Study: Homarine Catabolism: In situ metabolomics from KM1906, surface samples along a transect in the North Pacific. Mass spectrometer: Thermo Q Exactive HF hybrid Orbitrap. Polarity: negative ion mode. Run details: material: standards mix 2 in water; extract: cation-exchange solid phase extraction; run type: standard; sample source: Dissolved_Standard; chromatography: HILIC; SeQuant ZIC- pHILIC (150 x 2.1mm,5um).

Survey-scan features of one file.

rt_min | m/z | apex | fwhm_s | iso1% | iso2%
5.93 | 307.062 | 1.5e5 | 15 | - | -
5.95 | 279.039 | 1.7e5 | 26 | - | -
5.95 | 239.140 | 1.2e5 | 76 | - | -
5.95 | 327.045 | 1.1e5 | 29 | - | -
5.95 | 227.202 | 9.8e4 | 14 | - | -
5.95 | 283.629 | 8.5e4 | 34 | - | -
5.98 | 381.006 | 1.5e5 | 30 | - | -
5.98 | 92.024 | 7.5e4 | 5 | - | -
5.98 | 227.057 | 6.6e4 | 26 | - | -
5.99 | 82.029 | 7.0e4 | 15 | - | -
5.99 | 219.175 | 5.4e4 | 11 | - | -
6.01 | 293.176 | 1.2e5 | 10 | - | -
6.01 | 281.249 | 1.0e5 | 70 | - | -
6.01 | 77.968 | 7.0e4 | 18 | - | -
6.01 | 105.044 | 6.7e4 | 11 | - | -
6.01 | 99.008 | 5.7e4 | 20 | - | -
6.02 | 372.105 | 2.6e5 | 33 | - | -
6.02 | 104.042 | 2.3e5 | 39 | - | -
6.02 | 360.998 | 1.6e5 | 28 | - | -
6.02 | 437.087 | 8.8e4 | 19 | - | -
6.04 | 187.061 | 2.9e5 | 41 | - | -
6.04 | 281.036 | 9.6e4 | 9 | - | -
6.04 | 71.013 | 6.3e4 | 11 | - | -
6.05 | 188.938 | 9.5e4 | 19 | - | -
6.05 | 120.056 | 8.4e4 | 8 | - | -
6.07 | 122.966 | 6.7e4 | 6 | - | -
6.09 | 129.091 | 9.9e4 | 82 | - | -
6.09 | 124.022 | 4.6e4 | 15 | - | -
6.10 | 212.235 | 2.0e5 | 7 | - | -
6.10 | 162.959 | 1.0e5 | 16 | - | -
6.10 | 215.082 | 8.1e4 | 4 | - | -
6.12 | 88.039 | 6.9e4 | 6 | - | -
6.12 | 144.974 | 5.3e4 | 7 | - | -
6.13 | 61.998 | 2.7e5 | 38 | - | -
6.15 | 78.966 | 5.2e4 | 10 | - | -
6.16 | 284.268 | 1.2e5 | 45 | - | -
6.16 | 146.097 | 6.2e4 | 9 | - | -
6.16 | 228.932 | 5.5e4 | 7 | - | -
6.18 | 212.132 | 1.5e5 | 14 | - | -
6.19 | 195.905 | 8.2e4 | 26 | - | -
6.19 | 249.970 | 6.2e4 | 11 | - | -
6.21 | 140.968 | 9.5e4 | 23 | - | -
6.22 | 310.902 | 6.3e4 | 8 | - | -
6.24 | 227.028 | 1.3e5 | 40 | - | -
6.25 | 107.035 | 3.5e5 | 5 | - | -
6.25 | 132.056 | 2.8e5 | 6 | - | -
6.25 | 215.082 | 6.3e4 | 9 | - | -
6.29 | 144.975 | 7.3e4 | 8 | - | -
6.33 | 272.883 | 6.4e4 | 10 | - | -
6.35 | 211.912 | 3.6e5 | 6 | - | -
6.35 | 212.240 | 2.0e5 | 4 | - | -
6.35 | 199.170 | 1.3e5 | 69 | - | -
6.35 | 114.933 | 7.2e4 | 51 | - | -
6.36 | 82.040 | 2.1e5 | 5 | - | -
6.36 | 122.071 | 8.3e4 | 49 | - | -
6.39 | 235.953 | 1.4e5 | 15 | - | -
6.39 | 135.970 | 9.0e4 | 66 | - | -
6.39 | 258.921 | 8.4e4 | 7 | - | -
6.39 | 122.966 | 7.4e4 | 20 | - | -
6.42 | 138.019 | 8.9e4 | 5 | - | -
6.44 | 167.057 | 7.3e4 | 27 | - | -
6.45 | 61.970 | 8.9e4 | 11 | - | -
6.47 | 171.138 | 1.1e5 | 50 | - | -
6.48 | 103.998 | 2.3e5 | 135 | - | -
6.50 | 197.005 | 2.3e5 | 39 | - | -
6.50 | 212.017 | 1.5e5 | 17 | - | -
6.50 | 162.959 | 9.2e4 | 14 | - | -
6.50 | 283.630 | 7.4e4 | 8 | - | -
6.53 | 293.052 | 2.8e5 | 26 | - | -
6.53 | 135.970 | 1.0e5 | 10 | - | -
6.53 | 437.087 | 9.7e4 | 7 | - | -
6.54 | 315.034 | 1.8e5 | 10 | - | -
6.54 | 473.283 | 9.5e4 | 5 | - | -
6.54 | 124.021 | 9.0e4 | 5 | - | -
6.56 | 204.088 | 9.7e4 | 14 | - | -
6.59 | 132.056 | 3.3e5 | 7 | - | -
6.59 | 89.023 | 1.6e5 | 49 | - | -
6.60 | 101.043 | 2.3e5 | 8 | - | -
6.62 | 337.016 | 1.1e5 | 26 | - | -
6.64 | 61.036 | 1.2e5 | 9 | - | -
6.65 | 86.024 | 1.4e5 | 15 | - | -
6.65 | 98.024 | 9.0e4 | 21 | - | -
6.67 | 134.046 | 2.1e5 | 10 | - | -
6.67 | 212.132 | 1.5e5 | 26 | - | -
6.67 | 129.018 | 1.3e5 | 15 | - | -
6.67 | 259.045 | 1.3e5 | 10 | - | -
6.68 | 100.761 | 2.0e5 | 12 | - | -
6.70 | 212.876 | 1.8e5 | 36 | - | -
6.70 | 123.011 | 1.3e5 | 7 | - | -
6.70 | 95.975 | 1.0e5 | 22 | - | -
6.71 | 61.115 | 2.5e5 | 33 | - | -
6.71 | 220.009 | 1.5e5 | 27 | - | -
6.71 | 174.954 | 1.2e5 | 34 | - | -
6.74 | 128.034 | 1.7e5 | 32 | - | -
6.76 | 91.021 | 3.0e5 | 206 | - | -
6.76 | 215.083 | 9.7e4 | 10 | - | -
6.79 | 293.176 | 9.8e4 | 16 | - | -
6.80 | 61.998 | 3.0e5 | 10 | - | -
6.80 | 114.933 | 1.1e5 | 14 | - | -
6.82 | 227.025 | 2.2e5 | 41 | - | -
6.82 | 188.939 | 1.6e5 | 30 | - | -
6.82 | 100.928 | 1.5e5 | 14 | - | -
6.83 | 103.030 | 1.8e5 | 35 | - | -
6.83 | 122.966 | 1.7e5 | 11 | - | -
6.85 | 115.039 | 1.8e5 | 51 | - | -
6.86 | 100.761 | 2.8e5 | 14 | - | -
6.86 | 212.017 | 2.0e5 | 37 | - | -
6.88 | 89.023 | 1.1e5 | 4 | - | -
6.88 | 129.091 | 1.0e5 | 4 | - | -
6.89 | 239.140 | 1.4e5 | 9 | - | -
6.91 | 137.940 | 1.9e5 | 11 | - | -
6.92 | 228.970 | 1.2e5 | 13 | - | -
6.94 | 148.025 | 1.3e5 | 14 | - | -
6.95 | 119.034 | 1.8e5 | 36 | - | -
6.97 | 101.286 | 2.9e5 | 41 | - | -
6.97 | 235.953 | 1.3e5 | 12 | - | -
6.98 | 171.138 | 9.6e4 | 13 | - | -
7.00 | 232.924 | 3.0e5 | 54 | - | -
7.00 | 71.013 | 2.4e5 | 24 | - | -
7.00 | 212.240 | 1.9e5 | 18 | - | -
7.00 | 227.021 | 1.9e5 | 29 | - | -
7.00 | 203.056 | 1.7e5 | 31 | - | -
7.01 | 162.959 | 1.9e5 | 23 | - | -
7.03 | 184.007 | 1.5e5 | 52 | - | -
7.04 | 194.939 | 2.7e5 | 38 | - | -
7.04 | 99.008 | 2.0e5 | 46 | - | -
7.04 | 61.969 | 1.2e5 | 12 | - | -
7.05 | 118.050 | 1.2e5 | 21 | - | -
7.05 | 129.018 | 1.1e5 | 12 | - | -
7.08 | 172.010 | 1.6e5 | 17 | - | -
7.10 | 173.957 | 2.4e5 | 58 | - | -
7.10 | 95.975 | 1.4e5 | 28 | - | -
7.10 | 150.027 | 1.0e5 | 6 | - | -
7.11 | 100.928 | 1.5e5 | 14 | - | -
7.11 | 61.036 | 1.1e5 | 5 | - | -
7.11 | 127.050 | 9.3e4 | 9 | - | -
7.11 | 204.088 | 9.3e4 | 9 | - | -
7.13 | 77.968 | 7.0e4 | 7 | - | -
7.14 | 96.984 | 1.1e5 | 24 | - | -
7.14 | 274.990 | 1.1e5 | 19 | - | -
7.16 | 124.019 | 9.6e4 | 12 | - | -
7.19 | 100.971 | 2.3e5 | 11 | - | -
7.19 | 112.985 | 1.1e5 | 10 | - | -
7.21 | 117.055 | 1.0e5 | 14 | - | -
7.22 | 174.954 | 2.0e5 | 22 | - | -
7.27 | 155.946 | 1.1e5 | 9 | - | -
7.27 | 144.975 | 9.2e4 | 23 | - | -
7.30 | 129.018 | 8.4e4 | 6 | - | -
7.30 | 215.083 | 7.6e4 | 5 | - | -
7.30 | 63.961 | 6.2e4 | 6 | - | -
7.33 | 473.283 | 1.9e5 | 11 | - | -
7.33 | 336.327 | 8.6e4 | 19 | - | -
7.34 | 176.989 | 1.0e5 | 9 | - | -
7.34 | 154.086 | 9.3e4 | 17 | - | -
7.36 | 390.020 | 1.1e5 | 13 | - | -
7.36 | 111.019 | 1.0e5 | 7 | - | -
7.36 | 112.984 | 9.6e4 | 39 | - | -
7.36 | 134.972 | 9.3e4 | 15 | - | -
7.36 | 61.036 | 8.3e4 | 5 | - | -
7.39 | 61.115 | 2.0e5 | 12 | - | -
7.39 | 195.905 | 1.3e5 | 31 | - | -
7.41 | 86.024 | 1.2e5 | 23 | - | -
7.41 | 68.013 | 9.6e4 | 6 | - | -
7.41 | 87.008 | 8.9e4 | 14 | - | -
7.41 | 227.058 | 6.8e4 | 6 | - | -
7.42 | 107.035 | 3.5e5 | 8 | - | -
7.42 | 132.056 | 2.6e5 | 7 | - | -
7.42 | 145.051 | 1.1e5 | 7 | - | -
7.42 | 121.051 | 1.1e5 | 4 | - | -
7.44 | 235.953 | 1.5e5 | 65 | - | -
7.45 | 502.010 | 1.8e5 | 15 | - | -
7.47 | 350.027 | 3.4e5 | 18 | - | -
7.47 | 148.025 | 1.2e5 | 17 | - | -
7.47 | 90.970 | 9.0e4 | 9 | - | -
7.48 | 227.019 | 1.1e5 | 9 | - | -
7.48 | 199.170 | 1.0e5 | 29 | - | -
7.50 | 117.928 | 2.2e5 | 56 | - | -
7.50 | 330.051 | 9.0e4 | 7 | - | -
7.51 | 101.078 | 1.9e5 | 16 | - | -
7.51 | 272.883 | 8.8e4 | 9 | - | -
7.53 | 100.970 | 3.4e5 | 11 | - | -
7.53 | 174.002 | 8.6e4 | 15 | - | -
7.54 | 204.088 | 9.3e4 | 5 | - | -
7.54 | 283.630 | 8.0e4 | 41 | - | -
7.54 | 123.973 | 7.9e4 | 8 | - | -
7.56 | 284.268 | 1.0e5 | 5 | - | -
7.56 | 227.057 | 7.9e4 | 6 | - | -
7.56 | 146.097 | 7.0e4 | 5 | - | -
7.58 | 82.040 | 2.0e5 | 16 | - | -
7.58 | 123.055 | 1.4e5 | 14 | - | -
7.58 | 111.019 | 1.2e5 | 23 | - | -
7.58 | 134.046 | 1.2e5 | 12 | - | -
7.58 | 150.066 | 1.2e5 | 8 | - | -
7.58 | 135.970 | 1.1e5 | 11 | - | -
7.58 | 239.140 | 9.8e4 | 20 | - | -
7.58 | 167.057 | 9.4e4 | 7 | - | -
7.59 | 146.972 | 2.0e5 | 25 | - | -
7.61 | 117.091 | 1.3e5 | 53 | - | -
7.62 | 122.975 | 1.4e5 | 36 | - | -
7.62 | 101.042 | 1.1e5 | 25 | - | -
